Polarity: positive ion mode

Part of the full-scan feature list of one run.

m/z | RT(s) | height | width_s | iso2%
676.684 | 1053 | 2.4e1 | 5 | -
621.606 | 1053 | 2.1e1 | 22 | -
589.549 | 1053 | 1.7e1 | 4 | -
660.643 | 1053 | 3.0e1 | 9 | -
650.667 | 1053 | 2.9e1 | 4 | -
549.533 | 1053 | 2.2e1 | 6 | -
617.578 | 1053 | 1.6e1 | 7 | -
102.090 | 1053 | 1.3e1 | 3 | -
537.513 | 1054 | 2.2e1 | 4 | -
561.515 | 1054 | 1.8e1 | 3 | -
443.335 | 1054 | 1.4e1 | 5 | -
558.496 | 1054 | 1.3e1 | 4 | -
596.614 | 1054 | 3.5e1 | 8 | -
647.620 | 1054 | 1.9e1 | 5 | -
229.136 | 1054 | 1.9e1 | 8 | -
569.589 | 1054 | 1.5e1 | 3 | -
612.580 | 1054 | 1.2e1 | 3 | -
182.193 | 1055 | 4.3e1 | 9 | -
644.598 | 1055 | 2.2e1 | 4 | -
365.880 | 1055 | 9.1e0 | 4 | -
540.549 | 1055 | 3.9e1 | 6 | -
217.107 | 1055 | 2.1e1 | 9 | -
712.673 | 1055 | 1.1e1 | 5 | -
620.606 | 1056 | 3.6e1 | 5 | -
413.279 | 1056 | 3.2e1 | 17 | -
145.983 | 1056 | 2.8e1 | 3 | -
616.577 | 1056 | 2.6e1 | 4 | -
658.623 | 1056 | 2.1e1 | 11 | -
690.687 | 1056 | 2.0e1 | 3 | -
487.370 | 1056 | 1.7e1 | 8 | -
677.679 | 1056 | 1.7e1 | 6 | -
538.526 | 1056 | 3.4e1 | 5 | -
145.989 | 1056 | 2.9e1 | 9 | -
579.566 | 1056 | 2.4e1 | 4 | -
112.086 | 1056 | 1.5e1 | 8 | -
102.095 | 1056 | 1.1e1 | 4 | -
562.536 | 1057 | 2.4e1 | 4 | -
506.471 | 1057 | 1.2e1 | 6 | -
469.925 | 1057 | 3.5e1 | 14 | -
702.858 | 1057 | 3.0e1 | 5 | -
401.941 | 1057 | 2.4e1 | 6 | -
673.885 | 1057 | 2.2e1 | 2 | -
566.568 | 1058 | 3.9e1 | 3 | -
702.873 | 1058 | 3.1e1 | 8 | -
700.663 | 1058 | 1.2e1 | 3 | -
462.859 | 1058 | 1.2e1 | 3 | -
649.643 | 1058 | 1.2e1 | 3 | -
498.903 | 1059 | 4.7e1 | 6 | -
770.850 | 1059 | 3.1e1 | 4 | -
304.981 | 1059 | 2.0e1 | 5 | -
355.282 | 1059 | 1.4e1 | 5 | -
691.695 | 1059 | 1.3e1 | 3 | -
599.532 | 1059 | 1.1e1 | 3 | -
580.585 | 1059 | 3.4e1 | 6 | -
595.583 | 1059 | 2.1e1 | 5 | -
538.535 | 1060 | 3.1e1 | 4 | -
605.890 | 1060 | 2.3e1 | 5 | -
215.129 | 1060 | 2.1e1 | 3 | -
541.556 | 1060 | 1.6e1 | 3 | -
556.577 | 1060 | 1.5e1 | 8 | -
659.627 | 1060 | 1.3e1 | 3 | -
618.590 | 1060 | 3.7e1 | 12 | -
802.787 | 1060 | 2.6e1 | 8 | -
547.494 | 1060 | 1.7e1 | 3 | -
494.471 | 1061 | 1.7e1 | 4 | -
809.882 | 1061 | 1.1e1 | 3 | -
630.594 | 1061 | 3.1e1 | 8 | -
539.526 | 1061 | 1.8e1 | 3 | -
663.460 | 1061 | 1.3e1 | 5 | -
563.524 | 1062 | 2.6e1 | 5 | -
401.936 | 1062 | 2.4e1 | 4 | -
628.560 | 1062 | 2.0e1 | 4 | -
677.672 | 1062 | 1.6e1 | 5 | -
634.637 | 1062 | 4.3e1 | 4 | -
648.648 | 1062 | 4.2e1 | 10 | -
592.579 | 1062 | 3.9e1 | 10 | -
636.640 | 1062 | 3.8e1 | 29 | -
590.557 | 1062 | 3.7e1 | 15 | -
581.576 | 1062 | 2.0e1 | 6 | -
546.495 | 1062 | 1.9e1 | 2 | -
732.728 | 1062 | 1.5e1 | 4 | -
619.457 | 1062 | 1.2e1 | 7 | -
582.602 | 1063 | 3.3e1 | 6 | -
129.989 | 1063 | 3.0e1 | 12 | -
522.505 | 1063 | 2.7e1 | 6 | -
539.518 | 1063 | 2.0e1 | 8 | -
634.872 | 1063 | 2.0e1 | 4 | -
633.613 | 1063 | 1.8e1 | 6 | -
111.018 | 1063 | 1.0e1 | 6 | -
662.665 | 1063 | 3.7e1 | 14 | -
604.583 | 1063 | 3.4e1 | 5 | -
560.516 | 1063 | 2.3e1 | 3 | -
632.617 | 1064 | 3.4e1 | 4 | -
413.266 | 1064 | 2.6e1 | 5 | -
600.537 | 1064 | 2.1e1 | 5 | -
574.529 | 1064 | 2.1e1 | 6 | -
326.893 | 1064 | 1.8e1 | 5 | -
584.495 | 1064 | 1.7e1 | 5 | -
712.685 | 1064 | 1.5e1 | 5 | -
588.544 | 1065 | 3.6e1 | 9 | -
636.633 | 1065 | 3.3e1 | 4 | -
550.532 | 1065 | 3.3e1 | 6 | -
548.528 | 1065 | 2.7e1 | 5 | -
644.607 | 1065 | 2.4e1 | 4 | -
561.509 | 1065 | 1.6e1 | 4 | -
760.764 | 1065 | 1.3e1 | 4 | -
624.633 | 1065 | 3.3e1 | 3 | -
660.631 | 1065 | 3.3e1 | 5 | -
257.132 | 1065 | 1.3e1 | 3 | -
622.635 | 1066 | 4.6e1 | 9 | -
555.574 | 1066 | 1.7e1 | 4 | -
580.586 | 1066 | 4.3e1 | 3 | -
536.517 | 1066 | 2.7e1 | 4 | -
572.516 | 1066 | 1.4e1 | 6 | -
493.447 | 1066 | 9.8e0 | 4 | -
551.535 | 1067 | 2.7e1 | 5 | -
634.626 | 1067 | 3.2e1 | 4 | -
690.675 | 1067 | 2.0e1 | 6 | -
101.011 | 1069 | 2.9e1 | 2 | -
677.648 | 1069 | 2.7e1 | 3 | -
272.886 | 1070 | 3.6e1 | 2 | -
420.796 | 1070 | 4.7e1 | 4 | -
112.964 | 1071 | 4.1e1 | 3 | -
147.969 | 1071 | 4.1e1 | 3 | -
201.005 | 1071 | 3.3e1 | 5 | -
565.673 | 1072 | 1.3e1 | 4 | -
517.732 | 1072 | 1.0e1 | 4 | -
458.749 | 1073 | 2.4e1 | 3 | -
125.968 | 1073 | 2.4e1 | 8 | -
475.724 | 1073 | 1.9e1 | 6 | -
300.900 | 1074 | 2.9e1 | 4 | -
296.865 | 1074 | 2.0e1 | 5 | -
112.961 | 1075 | 4.7e1 | 3 | -
145.935 | 1075 | 4.6e1 | 8 | -
199.988 | 1075 | 4.0e1 | 9 | -
126.960 | 1075 | 2.6e1 | 6 | -
479.718 | 1075 | 1.6e1 | 4 | -
151.954 | 1075 | 1.6e1 | 4 | -
726.571 | 1075 | 6.1e0 | 4 | -
201.009 | 1075 | 3.6e1 | 3 | -
494.817 | 1076 | 3.9e1 | 9 | -
185.987 | 1076 | 1.8e1 | 3 | -
124.955 | 1076 | 1.1e1 | 4 | -
113.020 | 1076 | 1.1e1 | 4 | -
451.784 | 1077 | 2.3e1 | 4 | -
305.901 | 1077 | 1.9e1 | 4 | -
125.470 | 1077 | 1.3e1 | 5 | -
110.522 | 1078 | 3.7e1 | 10 | -
117.938 | 1078 | 2.9e1 | 10 | -
282.920 | 1078 | 1.7e1 | 3 | -
149.958 | 1078 | 4.6e1 | 8 | -
512.825 | 1078 | 4.0e1 | 8 | -
291.871 | 1078 | 1.4e1 | 4 | -
109.524 | 1078 | 6.1e0 | 3 | -
285.892 | 1079 | 2.1e1 | 6 | -
160.969 | 1079 | 1.8e1 | 5 | -
127.459 | 1079 | 1.6e1 | 10 | -
102.511 | 1079 | 7.1e0 | 7 | -
127.971 | 1079 | 1.7e1 | 3 | -
102.503 | 1079 | 7.1e0 | 5 | -
112.960 | 1080 | 4.3e1 | 9 | -
144.985 | 1080 | 3.1e1 | 8 | -
409.792 | 1080 | 2.0e1 | 6 | -
140.996 | 1080 | 1.5e1 | 4 | -
148.475 | 1080 | 1.6e1 | 10 | -
420.774 | 1080 | 1.1e1 | 3 | -
134.472 | 1080 | 7.1e0 | 6 | -
263.869 | 1081 | 4.3e1 | 4 | -
110.519 | 1081 | 3.8e1 | 5 | -
109.024 | 1081 | 2.0e1 | 10 | -
153.006 | 1081 | 1.8e1 | 7 | -
570.666 | 1081 | 1.3e1 | 3 | -
136.463 | 1081 | 1.1e1 | 10 | -
185.985 | 1081 | 1.5e1 | 3 | -
281.394 | 1081 | 4.1e0 | 4 | -
110.522 | 1082 | 3.0e1 | 6 | -
300.916 | 1082 | 1.8e1 | 4 | -
270.887 | 1082 | 1.6e1 | 4 | -
273.887 | 1082 | 1.3e1 | 3 | -
126.458 | 1082 | 4.1e0 | 4 | -
254.870 | 1082 | 1.6e1 | 4 | -
213.889 | 1082 | 1.3e1 | 5 | -
421.796 | 1082 | 1.1e1 | 4 | -
304.898 | 1083 | 4.3e1 | 4 | -
126.967 | 1083 | 2.3e1 | 9 | -
160.965 | 1083 | 1.3e1 | 3 | -
134.478 | 1083 | 7.1e0 | 3 | -
238.376 | 1084 | 1.4e1 | 6 | -
151.952 | 1084 | 8.1e0 | 5 | -
110.956 | 1084 | 3.0e0 | 4 | -
127.963 | 1085 | 1.9e1 | 6 | -
136.458 | 1085 | 1.5e1 | 3 | -
479.749 | 1085 | 1.3e1 | 5 | -
100.015 | 1085 | 5.1e0 | 5 | -
184.991 | 1086 | 2.2e1 | 3 | -
288.893 | 1086 | 2.1e1 | 6 | -
109.021 | 1086 | 1.4e1 | 4 | -
134.478 | 1086 | 7.1e0 | 3 | -
303.888 | 1086 | 4.2e1 | 5 | -
125.466 | 1086 | 8.1e0 | 4 | -
124.959 | 1086 | 6.1e0 | 3 | -
102.011 | 1086 | 5.8e0 | 5 | -
145.928 | 1087 | 3.0e1 | 5 | -
155.998 | 1087 | 9.1e0 | 4 | -
144.980 | 1087 | 1.2e1 | 6 | -
129.956 | 1087 | 1.0e1 | 5 | -
305.895 | 1088 | 2.0e1 | 6 | -
185.923 | 1088 | 1.6e1 | 12 | -
302.900 | 1088 | 1.2e1 | 5 | -
185.981 | 1088 | 1.1e1 | 5 | -
525.727 | 1088 | 9.1e0 | 3 | -
165.454 | 1088 | 6.1e0 | 8 | -
252.867 | 1088 | 5.1e0 | 6 | -
143.962 | 1089 | 4.7e1 | 14 | -
115.969 | 1089 | 3.9e1 | 20 | -
101.966 | 1089 | 9.1e0 | 3 | -
262.864 | 1089 | 1.7e1 | 5 | -
420.788 | 1089 | 1.0e1 | 6 | -
294.863 | 1089 | 7.1e0 | 4 | -
263.874 | 1090 | 3.5e1 | 6 | -
527.726 | 1090 | 6.1e0 | 4 | -
513.830 | 1090 | 4.1e0 | 3 | -
101.012 | 1090 | 3.0e0 | 7 | -
149.956 | 1091 | 1.5e1 | 8 | -
406.797 | 1091 | 1.0e1 | 5 | -
105.963 | 1092 | 7.1e0 | 3 | -
112.962 | 1092 | 2.8e1 | 6 | -
241.885 | 1092 | 2.1e1 | 7 | -
255.864 | 1092 | 4.1e0 | 5 | -
141.755 | 1092 | 3.0e0 | 5 | -
244.869 | 1093 | 1.8e1 | 9 | -
158.009 | 1093 | 9.1e0 | 5 | -
408.793 | 1094 | 4.2e1 | 11 | -
274.883 | 1094 | 9.1e0 | 5 | -
365.802 | 1094 | 8.1e0 | 3 | -
169.982 | 1094 | 1.3e1 | 6 | -
183.987 | 1094 | 1.0e1 | 5 | -
139.014 | 1094 | 6.1e0 | 2 | -
167.931 | 1095 | 3.0e0 | 4 | -
318.799 | 1096 | 1.7e1 | 4 | -
208.946 | 1096 | 8.1e0 | 5 | -
145.929 | 1096 | 3.1e1 | 5 | -
147.977 | 1096 | 6.3e0 | 4 | -
131.935 | 1097 | 8.1e0 | 6 | -
176.972 | 1097 | 6.8e0 | 5 | -
180.997 | 1097 | 6.1e0 | 4 | -
124.955 | 1097 | 5.1e0 | 5 | -
217.863 | 1098 | 1.2e1 | 5 | -
103.957 | 1098 | 7.1e0 | 10 | -
111.520 | 1098 | 4.1e0 | 8 | -
233.884 | 1099 | 5.1e0 | 3 | -
242.901 | 1099 | 4.1e0 | 3 | -
287.897 | 1100 | 3.5e1 | 4 | -
145.934 | 1100 | 3.3e1 | 3 | -
241.882 | 1100 | 2.1e1 | 4 | -
118.945 | 1100 | 1.3e1 | 5 | -
163.937 | 1100 | 9.1e0 | 4 | -
414.764 | 1100 | 8.1e0 | 4 | -
264.873 | 1101 | 1.0e1 | 5 | -
146.943 | 1101 | 9.1e0 | 4 | -
137.968 | 1101 | 8.1e0 | 5 | -
195.917 | 1101 | 5.1e0 | 3 | -
158.003 | 1101 | 9.1e0 | 4 | -
160.968 | 1101 | 4.1e0 | 4 | -
510.805 | 1101 | 4.1e0 | 4 | -
107.955 | 1102 | 9.1e0 | 4 | -
112.956 | 1102 | 1.6e1 | 6 | -
131.975 | 1102 | 9.1e0 | 8 | -
118.941 | 1103 | 2.2e1 | 5 | -
112.966 | 1103 | 2.0e1 | 8 | -
406.796 | 1103 | 8.1e0 | 2 | -
139.026 | 1103 | 6.1e0 | 5 | -
294.864 | 1103 | 4.1e0 | 5 | -
241.895 | 1104 | 1.7e1 | 6 | -
235.877 | 1104 | 1.1e1 | 3 | -
236.934 | 1104 | 5.1e0 | 3 | -
277.891 | 1105 | 6.1e0 | 4 | -
285.889 | 1105 | 6.1e0 | 5 | -
241.887 | 1105 | 2.1e1 | 5 | -
111.969 | 1106 | 1.9e1 | 4 | -
126.976 | 1106 | 6.1e0 | 3 | -
195.917 | 1106 | 4.1e0 | 3 | -
180.989 | 1106 | 4.1e0 | 3 | -
135.945 | 1106 | 1.5e1 | 14 | -
142.965 | 1107 | 4.8e1 | 19 | -
126.956 | 1107 | 9.1e0 | 5 | -
100.932 | 1107 | 8.3e0 | 11 | -
129.957 | 1107 | 8.1e0 | 8 | -
265.875 | 1107 | 6.1e0 | 5 | -
246.865 | 1107 | 4.3e1 | 13 | -
184.980 | 1108 | 1.0e1 | 3 | -
253.862 | 1108 | 3.9e0 | 4 | -
453.791 | 1109 | 1.3e1 | 5 | -
137.964 | 1109 | 7.1e0 | 4 | -
409.804 | 1109 | 5.1e0 | 3 | -
176.977 | 1109 | 4.1e0 | 5 | -
130.008 | 1109 | 4.1e0 | 4 | -
101.976 | 1110 | 5.1e0 | 3 | -
365.784 | 1110 | 3.0e0 | 4 | -
159.968 | 1111 | 3.4e1 | 6 | -
182.985 | 1111 | 2.9e1 | 4 | -
117.933 | 1111 | 1.8e1 | 5 | -
103.964 | 1111 | 3.0e0 | 4 | -
131.972 | 1111 | 1.1e1 | 6 | -
191.944 | 1111 | 3.0e0 | 4 | -
114.967 | 1112 | 2.6e1 | 9 | -
115.969 | 1112 | 1.1e1 | 3 | -
235.884 | 1112 | 1.0e1 | 4 | -
178.998 | 1113 | 4.1e0 | 4 | -
140.991 | 1113 | 1.5e1 | 4 | -
408.792 | 1114 | 1.6e1 | 14 | -
143.962 | 1114 | 4.3e1 | 12 | -
287.881 | 1114 | 8.1e0 | 5 | -
142.961 | 1115 | 3.2e1 | 4 | -
139.964 | 1116 | 3.7e1 | 7 | -
304.889 | 1116 | 1.2e1 | 6 | -
261.860 | 1116 | 9.1e0 | 3 | -
139.018 | 1116 | 3.0e0 | 4 | -
101.965 | 1116 | 7.1e0 | 2 | -
111.973 | 1118 | 1.3e1 | 4 | -
195.916 | 1118 | 4.7e0 | 4 | -
303.879 | 1118 | 1.4e1 | 4 | -
155.968 | 1118 | 4.1e0 | 5 | -
138.977 | 1118 | 3.6e0 | 3 | -
186.963 | 1119 | 4.3e1 | 28 | -
125.972 | 1119 | 5.6e0 | 4 | -
129.954 | 1119 | 5.1e0 | 3 | -
265.862 | 1119 | 4.1e0 | 5 | -
409.816 | 1119 | 4.1e0 | 5 | -
176.958 | 1119 | 3.5e0 | 3 | -
129.046 | 1119 | 3.0e0 | 4 | -
154.967 | 1120 | 1.1e1 | 6 | -
145.934 | 1120 | 3.2e1 | 7 | -
106.992 | 1120 | 4.1e0 | 3 | -
102.010 | 1121 | 3.0e0 | 3 | -
100.931 | 1121 | 2.0e1 | 3 | -
102.087 | 1121 | 6.1e0 | 4 | -
287.898 | 1122 | 6.1e0 | 4 | -
135.946 | 1122 | 2.4e1 | 8 | -
130.969 | 1124 | 4.3e1 | 11 | -
143.962 | 1124 | 3.9e1 | 17 | -
101.960 | 1124 | 8.1e0 | 5 | -
102.095 | 1124 | 7.9e0 | 3 | -
111.031 | 1124 | 5.1e0 | 4 | -
107.949 | 1125 | 1.3e1 | 5 | -
111.971 | 1125 | 6.7e0 | 5 | -
142.966 | 1126 | 2.6e1 | 11 | -
118.945 | 1127 | 4.2e1 | 30 | -
246.863 | 1127 | 1.5e1 | 4 | -
304.893 | 1128 | 9.1e0 | 4 | -
142.961 | 1128 | 3.4e1 | 5 | -
128.035 | 1129 | 4.1e0 | 4 | -
151.960 | 1129 | 3.0e0 | 6 | -
112.957 | 1129 | 7.8e0 | 4 | -
156.972 | 1131 | 1.2e1 | 8 | -
102.018 | 1131 | 4.1e0 | 4 | -
145.934 | 1131 | 3.6e1 | 4 | -
156.968 | 1131 | 9.9e0 | 4 | -
139.966 | 1132 | 3.0e1 | 14 | -
246.866 | 1132 | 1.8e1 | 6 | -
287.888 | 1132 | 7.1e0 | 6 | -
116.950 | 1132 | 6.1e0 | 4 | -
114.963 | 1133 | 1.6e1 | 5 | -
149.951 | 1133 | 7.1e0 | 6 | -
135.948 | 1133 | 2.9e1 | 6 | -
184.995 | 1133 | 4.1e0 | 3 | -
133.949 | 1133 | 3.0e0 | 4 | -
126.967 | 1134 | 7.1e0 | 4 | -
102.090 | 1134 | 6.1e0 | 5 | -
193.920 | 1134 | 7.1e0 | 6 | -
263.865 | 1135 | 1.0e1 | 4 | -
117.937 | 1136 | 3.4e1 | 28 | -
107.954 | 1137 | 1.6e1 | 10 | -
128.954 | 1138 | 4.5e1 | 12 | -
420.789 | 1138 | 7.1e0 | 3 | -
137.964 | 1138 | 7.1e0 | 7 | -
100.933 | 1139 | 1.2e1 | 10 | -
185.991 | 1139 | 5.1e0 | 5 | -
130.968 | 1140 | 3.2e1 | 8 | -
186.958 | 1140 | 3.0e1 | 13 | -
129.952 | 1140 | 5.1e0 | 4 | -
114.968 | 1140 | 1.5e1 | 6 | -
106.990 | 1141 | 6.1e0 | 4 | -
410.785 | 1142 | 3.0e0 | 6 | -
142.962 | 1142 | 2.7e1 | 4 | -
146.938 | 1142 | 1.6e1 | 5 | -
135.946 | 1145 | 3.2e1 | 15 | -
114.969 | 1145 | 1.1e1 | 4 | -
259.873 | 1145 | 5.1e0 | 6 | -
136.956 | 1145 | 4.1e0 | 6 | -
408.784 | 1146 | 1.1e1 | 6 | -
256.889 | 1147 | 3.6e0 | 3 | -
163.947 | 1148 | 2.3e1 | 13 | -
154.969 | 1148 | 5.8e0 | 3 | -
111.034 | 1148 | 4.1e0 | 5 | -
102.095 | 1150 | 8.0e0 | 4 | -
129.958 | 1150 | 4.5e0 | 2 | -
143.960 | 1151 | 3.8e1 | 24 | -
146.944 | 1151 | 2.0e1 | 4 | -
262.856 | 1151 | 9.1e0 | 5 | -
